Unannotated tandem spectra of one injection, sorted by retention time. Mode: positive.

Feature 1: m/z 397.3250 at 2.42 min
{53.0561, 2%} {67.9961, 3%} {115.9336, 3%} {244.2091, 3%} {256.8851, 4%} {379.3141, 100%} {380.3171, 18%} {397.3270, 31%}

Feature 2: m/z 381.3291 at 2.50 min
{59.0496, 2%} {63.0922, 2%} {129.0479, 18%} {129.8966, 2%} {131.0275, 4%} {145.0429, 18%} {213.0546, 2%} {257.8315, 2%} {266.1284, 2%} {363.3207, 4%} {365.2989, 2%} {381.3299, 100%}

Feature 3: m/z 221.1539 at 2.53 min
{57.0704, 17%} {72.9374, 7%} {90.9476, 6%} {113.9637, 15%} {115.9426, 4%} {131.9740, 7%} {133.9535, 4%} {137.0603, 2%} {138.9590, 34%} {139.9619, 2%} {156.9696, 100%} {157.9723, 5%} {165.0911, 7%} {174.9803, 4%} {175.1487, 3%} {179.9855, 7%} {221.1539, 16%}

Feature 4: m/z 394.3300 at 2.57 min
{57.0704, 2%} {240.9555, 4%} {297.0187, 4%} {394.3299, 100%}

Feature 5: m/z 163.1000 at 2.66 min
{55.9349, 4%} {71.9296, 4%} {71.9405, 2%} {72.9375, 35%} {90.9478, 14%} {100.0244, 6%} {105.0336, 45%} {107.0854, 3%} {112.9668, 5%} {113.9638, 100%} {121.0764, 3%} {121.1013, 4%} {122.0715, 9%} {131.9743, 46%} {133.9536, 2%} {136.0867, 2%} {154.9903, 5%} {163.0981, 44%}

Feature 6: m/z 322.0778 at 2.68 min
{266.9987, 3%} {281.0501, 10%} {283.0299, 14%} {299.0615, 100%} {300.0616, 11%}

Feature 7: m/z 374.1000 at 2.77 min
{52.0381, 5%} {58.9600, 6%} {73.0470, 51%} {91.0574, 100%} {92.0567, 11%} {93.0545, 26%} {99.0679, 6%} {255.2317, 7%} {270.9756, 8%} {285.0083, 12%} {287.0073, 64%} {288.0064, 8%} {357.0689, 27%} {358.0697, 10%}

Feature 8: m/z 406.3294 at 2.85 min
{83.0855, 5%} {118.8924, 5%} {150.9719, 6%} {191.9265, 5%} {203.8694, 6%} {275.9701, 6%} {360.3246, 100%} {406.3296, 100%}

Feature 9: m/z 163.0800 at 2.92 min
{72.9374, 9%} {82.0287, 4%} {82.0652, 3%} {90.9477, 3%} {100.0394, 2%} {105.0336, 100%} {106.0369, 3%} {107.0852, 2%} {113.9638, 29%} {121.0759, 3%} {122.0715, 10%} {123.0554, 4%} {131.9741, 19%} {137.1246, 2%} {146.0606, 2%}

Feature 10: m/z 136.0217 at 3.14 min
{54.0344, 3%} {61.9679, 1%} {70.9422, 4%} {91.0544, 1%} {94.0651, 3%} {95.0604, 2%} {95.0854, 2%} {98.9702, 1%} {111.9682, 2%} {118.0650, 2%} {136.0216, 100%}

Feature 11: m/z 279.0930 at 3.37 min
{85.0230, 3%} {219.0569, 22%} {279.0933, 100%}

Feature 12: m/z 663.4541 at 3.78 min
{57.0704, 25%} {57.9330, 5%} {114.0294, 7%} {127.1683, 6%} {327.0781, 25%} {335.7841, 7%} {383.1405, 49%} {392.8318, 7%} {439.2030, 65%} {495.2667, 100%} {513.7695, 7%} {551.3343, 43%} {607.3932, 28%}

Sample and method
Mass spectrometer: Q Exactive
Run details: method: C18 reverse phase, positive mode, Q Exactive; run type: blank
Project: ONR Primary - Stool
Keywords: sleep, GNPS, ONR, Stool, Metabolomics
